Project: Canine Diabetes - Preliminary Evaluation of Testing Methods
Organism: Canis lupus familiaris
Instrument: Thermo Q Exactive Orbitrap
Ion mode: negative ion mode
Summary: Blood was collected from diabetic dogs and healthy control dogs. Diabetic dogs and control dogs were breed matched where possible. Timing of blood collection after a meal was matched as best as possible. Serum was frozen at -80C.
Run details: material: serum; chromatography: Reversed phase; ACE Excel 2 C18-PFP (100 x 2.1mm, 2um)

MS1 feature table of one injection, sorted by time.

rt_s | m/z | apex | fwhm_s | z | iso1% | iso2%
38 | 584.8659 | 2.6e5 | 2 | 1 | 41 | -
38 | 720.8430 | 2.2e5 | 2 | - | - | -
38 | 718.8607 | 1.4e5 | 1 | - | - | -
38 | 755.8554 | 1.4e5 | 2 | - | - | -
38 | 721.8561 | 1.4e5 | 2 | - | - | -
38 | 116.9344 | 1.2e5 | 1 | - | - | -
38 | 924.8079 | 1.2e5 | 2 | 1 | 82 | -
38 | 854.8235 | 1.0e5 | 2 | - | - | -
38 | 760.8506 | 8.9e4 | 2 | - | - | -
38 | 336.9412 | 8.8e4 | 2 | - | - | -
38 | 618.8623 | 7.8e4 | 1 | - | - | -
38 | 586.8816 | 6.6e5 | 2 | - | - | -
38 | 654.8695 | 5.7e5 | 2 | 1 | 47 | -
38 | 722.8568 | 4.6e5 | 2 | - | - | -
38 | 858.8324 | 3.2e5 | 2 | - | - | -
38 | 926.8207 | 2.4e5 | 2 | 1 | 61 | -
38 | 652.8548 | 2.4e5 | 2 | 1 | 45 | -
38 | 446.8752 | 1.9e5 | 2 | 1 | 19 | -
38 | 788.8326 | 1.9e5 | 2 | - | - | -
38 | 292.9509 | 1.5e5 | 2 | - | - | -
38 | 688.8652 | 1.5e5 | 2 | - | - | -
38 | 789.8472 | 1.5e5 | 2 | - | - | -
38 | 856.8205 | 1.3e5 | 2 | 1 | 81 | -
38 | 756.8521 | 1.1e5 | 2 | - | - | -
38 | 378.8885 | 1.1e5 | 2 | - | - | -
38 | 823.8412 | 1.1e5 | 2 | 1 | 68 | -
38 | 620.8763 | 1.1e5 | 2 | - | - | -
38 | 619.8700 | 9.8e4 | 2 | - | - | -
38 | 602.8474 | 9.3e4 | 2 | - | - | -
38 | 558.8825 | 8.9e4 | 2 | - | - | -
38 | 790.8448 | 4.2e5 | 2 | 1 | 59 | -
38 | 825.8465 | 1.9e5 | 2 | - | - | -
38 | 490.8657 | 1.3e5 | 2 | - | - | -
38 | 582.8460 | 8.6e4 | 1 | - | - | -
38 | 757.8592 | 2.3e5 | 2 | - | - | -
38 | 687.8641 | 1.0e5 | 2 | - | - | -
38 | 723.8642 | 2.8e5 | 2 | - | - | -
38 | 859.8397 | 2.4e5 | 2 | - | - | -
38 | 689.8721 | 2.4e5 | 2 | - | - | -
38 | 929.3372 | 1.9e5 | 2 | 2 | 94 | -
38 | 587.8873 | 1.4e5 | 2 | - | - | -
38 | 893.8332 | 1.3e5 | 2 | - | - | -
38 | 994.8073 | 8.2e4 | 2 | 1 | 56 | -
38 | 758.3602 | 8.1e4 | 2 | - | - | -
39 | 725.3742 | 2.5e5 | 2 | - | - | -
39 | 732.8616 | 2.3e5 | 1 | 1 | 21 | -
39 | 834.8415 | 2.2e5 | 1 | 1 | 33 | -
39 | 895.3443 | 2.1e5 | 1 | - | - | -
39 | 621.8831 | 1.5e5 | 2 | - | - | -
39 | 657.3868 | 1.3e5 | 2 | - | - | -
39 | 140.9807 | 9.1e4 | 3 | - | - | -
39 | 623.3933 | 8.5e4 | 1 | - | - | -
39 | 961.8192 | 8.1e4 | 2 | 2 | 61 | -
39 | 892.8245 | 8.0e4 | 2 | - | - | -
39 | 604.8718 | 5.5e5 | 1 | 1 | 12 | 14
39 | 332.9217 | 5.4e5 | 2 | - | - | -
39 | 894.8415 | 5.2e5 | 2 | 1 | 18 | -
39 | 962.8286 | 4.0e5 | 1 | 1 | 17 | -
39 | 672.8600 | 3.7e5 | 2 | 1 | 19 | 15
39 | 759.3681 | 3.4e5 | 2 | 2 | 48 | -
39 | 996.8224 | 3.3e5 | 2 | - | - | -
39 | 800.8481 | 3.2e5 | 1 | 1 | 15 | -
39 | 793.3615 | 2.9e5 | 1 | 2 | 128 | -
39 | 766.8539 | 2.8e5 | 1 | 1 | 24 | -
39 | 827.3558 | 2.5e5 | 2 | 1 | 9 | -
39 | 808.8349 | 2.4e5 | 2 | - | - | -
39 | 622.8916 | 2.3e5 | 2 | - | - | -
39 | 861.3496 | 2.3e5 | 2 | 2 | 110 | -
39 | 698.8664 | 2.2e5 | 1 | - | - | -
39 | 868.8361 | 2.1e5 | 1 | 1 | 30 | -
39 | 902.8276 | 1.7e5 | 1 | - | - | -
39 | 936.8216 | 1.6e5 | 1 | - | - | -
39 | 970.8151 | 1.6e5 | 1 | - | - | -
39 | 876.8227 | 1.5e5 | 1 | - | - | -
39 | 829.8312 | 1.3e5 | 1 | - | - | -
39 | 664.8739 | 1.2e5 | 1 | - | - | -
39 | 536.8849 | 6.7e5 | 1 | 1 | 10 | 10
39 | 400.9092 | 5.9e5 | 2 | - | - | -
39 | 390.8921 | 5.2e5 | 1 | - | - | -
39 | 458.8793 | 4.3e5 | 1 | - | - | -
39 | 264.9342 | 4.1e5 | 2 | - | - | -
39 | 526.8655 | 3.7e5 | 1 | - | - | -
39 | 662.8404 | 2.9e5 | 1 | - | - | -
39 | 798.8161 | 2.7e5 | 1 | - | - | -
39 | 740.8466 | 2.7e5 | 2 | - | - | -
39 | 866.8034 | 2.2e5 | 1 | - | - | -
39 | 761.8426 | 2.1e5 | 1 | - | - | -
39 | 691.3806 | 2.0e5 | 2 | - | - | -
39 | 934.7906 | 1.8e5 | 1 | 1 | 33 | -
39 | 795.8364 | 1.7e5 | 1 | - | - | -
39 | 727.8490 | 1.5e5 | 1 | - | - | -
39 | 944.8107 | 1.4e5 | 1 | - | - | -
39 | 963.3292 | 1.4e5 | 2 | - | - | -
39 | 693.8552 | 1.4e5 | 1 | - | - | -
39 | 232.9350 | 1.3e5 | 1 | - | - | -
39 | 863.8246 | 1.3e5 | 1 | - | - | -
39 | 659.8589 | 1.2e5 | 1 | - | - | -
39 | 869.3347 | 1.1e5 | 1 | 2 | 60 | -
39 | 835.3418 | 1.0e5 | 1 | 2 | 72 | -
39 | 98.9556 | 8.6e4 | 1 | - | - | -
39 | 164.9474 | 6.8e5 | 1 | - | - | -
39 | 594.8518 | 3.4e5 | 1 | - | - | -
39 | 821.8404 | 2.8e5 | 1 | - | - | -
39 | 730.8283 | 2.6e5 | 1 | - | - | -
39 | 923.8172 | 1.8e5 | 1 | - | - | -
39 | 113.9808 | 1.6e5 | 2 | - | - | -
39 | 889.8271 | 1.4e5 | 1 | - | - | -
39 | 957.8140 | 1.1e5 | 1 | - | - | -
39 | 897.8166 | 1.1e5 | 1 | - | - | -
39 | 965.8018 | 8.9e4 | 1 | - | - | -
39 | 304.9035 | 4.1e5 | 1 | - | - | -
39 | 128.9597 | 2.6e5 | 2 | - | - | -
39 | 784.8317 | 2.1e5 | 1 | - | - | -
40 | 146.9467 | 6.2e5 | 1 | - | - | -
40 | 236.9160 | 2.9e5 | 1 | - | - | -
40 | 294.8746 | 2.2e5 | 1 | - | - | -
40 | 244.8881 | 1.9e5 | 1 | - | - | -
40 | 127.8737 | 1.8e5 | 2 | - | - | -
40 | 129.8700 | 1.5e5 | 1 | - | - | -
40 | 548.7829 | 6.4e5 | 1 | - | - | -
40 | 618.7672 | 5.6e5 | 1 | - | - | -
40 | 610.7354 | 4.9e5 | 1 | - | - | -
40 | 426.8304 | 4.8e5 | 1 | - | - | -
40 | 606.7423 | 4.1e5 | 1 | - | - | -
40 | 368.8709 | 3.2e5 | 1 | - | - | -
40 | 494.8183 | 3.1e5 | 1 | - | - | -
40 | 284.8456 | 2.4e5 | 1 | - | - | -
40 | 148.9437 | 1.6e5 | 1 | - | - | -
40 | 226.8874 | 1.3e5 | 1 | - | - | -
40 | 314.8608 | 1.2e5 | 2 | - | - | -
40 | 360.8410 | 1.0e5 | 1 | - | - | -
40 | 234.8592 | 9.1e4 | 1 | - | - | -
40 | 542.7480 | 6.3e5 | 1 | - | - | -
40 | 484.7893 | 5.3e5 | 1 | - | - | -
40 | 538.7545 | 5.3e5 | 1 | - | - | -
40 | 656.6696 | 4.8e5 | 1 | - | - | -
40 | 666.6977 | 4.2e5 | 1 | - | - | -
40 | 658.6661 | 3.9e5 | 1 | - | - | -
40 | 596.7136 | 3.4e5 | 1 | - | - | -
40 | 668.6945 | 3.3e5 | 1 | - | - | -
40 | 602.7044 | 2.5e5 | 1 | - | - | -
40 | 660.6628 | 2.2e5 | 1 | - | - | -
40 | 726.6530 | 1.9e5 | 1 | - | - | -
40 | 312.8633 | 1.9e5 | 1 | - | - | -
40 | 714.6302 | 1.8e5 | 1 | - | - | -
40 | 614.6849 | 1.3e5 | 1 | - | - | -
40 | 418.7992 | 1.3e5 | 2 | - | - | -
40 | 498.7655 | 1.3e5 | 1 | - | - | -
40 | 164.9271 | 1.2e5 | 2 | - | - | -
40 | 622.6725 | 8.1e4 | 1 | - | - | -
40 | 528.7257 | 4.8e5 | 2 | - | - | -
40 | 592.6741 | 4.5e5 | 2 | - | - | -
40 | 292.8520 | 2.8e5 | 2 | - | - | -
40 | 476.7575 | 2.7e5 | 2 | - | - | -
40 | 534.7162 | 2.6e5 | 2 | - | - | -
40 | 716.6261 | 2.2e5 | 1 | - | - | -
40 | 704.5998 | 2.1e5 | 1 | - | - | -
40 | 718.6224 | 1.5e5 | 1 | - | - | -
40 | 667.5869 | 1.4e5 | 2 | - | - | -
40 | 619.6576 | 1.3e5 | 1 | - | - | -
40 | 644.6396 | 1.3e5 | 2 | - | - | -
40 | 766.5507 | 1.3e5 | 2 | - | - | -
40 | 832.5400 | 1.2e5 | 1 | - | - | -
40 | 601.5970 | 9.9e4 | 2 | - | - | -
40 | 466.7285 | 6.1e5 | 2 | - | - | -
40 | 648.6372 | 5.0e5 | 2 | 1 | 18 | 60
40 | 646.6406 | 4.1e5 | 2 | - | - | -
40 | 586.6856 | 3.6e5 | 2 | - | - | -
40 | 816.4842 | 2.8e5 | 2 | - | - | -
40 | 706.5976 | 2.7e5 | 2 | - | - | -
40 | 824.5086 | 2.1e5 | 2 | - | - | -
40 | 708.5918 | 1.9e5 | 2 | - | - | -
40 | 213.0857 | 1.8e5 | 2 | - | - | -
40 | 158.9784 | 1.7e5 | 1 | - | - | -
40 | 822.5133 | 1.7e5 | 2 | - | - | -
40 | 764.5529 | 1.6e5 | 2 | - | - | -
40 | 585.6622 | 1.5e5 | 2 | - | - | -
40 | 810.4834 | 1.5e5 | 2 | - | - | -
40 | 677.6164 | 1.4e5 | 1 | - | - | -
40 | 430.7787 | 1.3e5 | 2 | - | - | -
40 | 594.6746 | 1.3e5 | 2 | - | - | -
40 | 826.5078 | 1.2e5 | 2 | - | - | -
40 | 695.5681 | 1.2e5 | 2 | - | - | -
40 | 672.6012 | 1.1e5 | 2 | - | - | -
40 | 555.6849 | 1.1e5 | 2 | - | - | -
40 | 615.6401 | 1.1e5 | 2 | - | - | -
40 | 486.7401 | 1.0e5 | 2 | - | - | -
41 | 524.6872 | 5.4e5 | 2 | - | - | -
41 | 802.4593 | 4.5e5 | 2 | - | - | -
41 | 408.7699 | 4.1e5 | 2 | - | - | -
41 | 686.5392 | 3.8e5 | 2 | 1 | 55 | 94
41 | 458.6968 | 3.6e5 | 2 | - | - | -
41 | 350.8111 | 3.3e5 | 2 | - | - | -
41 | 812.4840 | 3.2e5 | 2 | - | - | -
41 | 584.6445 | 2.6e5 | 2 | - | - | -
41 | 517.6766 | 1.9e5 | 2 | - | - | -
41 | 609.6287 | 1.7e5 | 2 | - | - | -
41 | 756.5260 | 1.7e5 | 2 | - | - | -
41 | 526.6834 | 1.6e5 | 2 | - | - | -
41 | 468.7256 | 1.6e5 | 2 | - | - | -
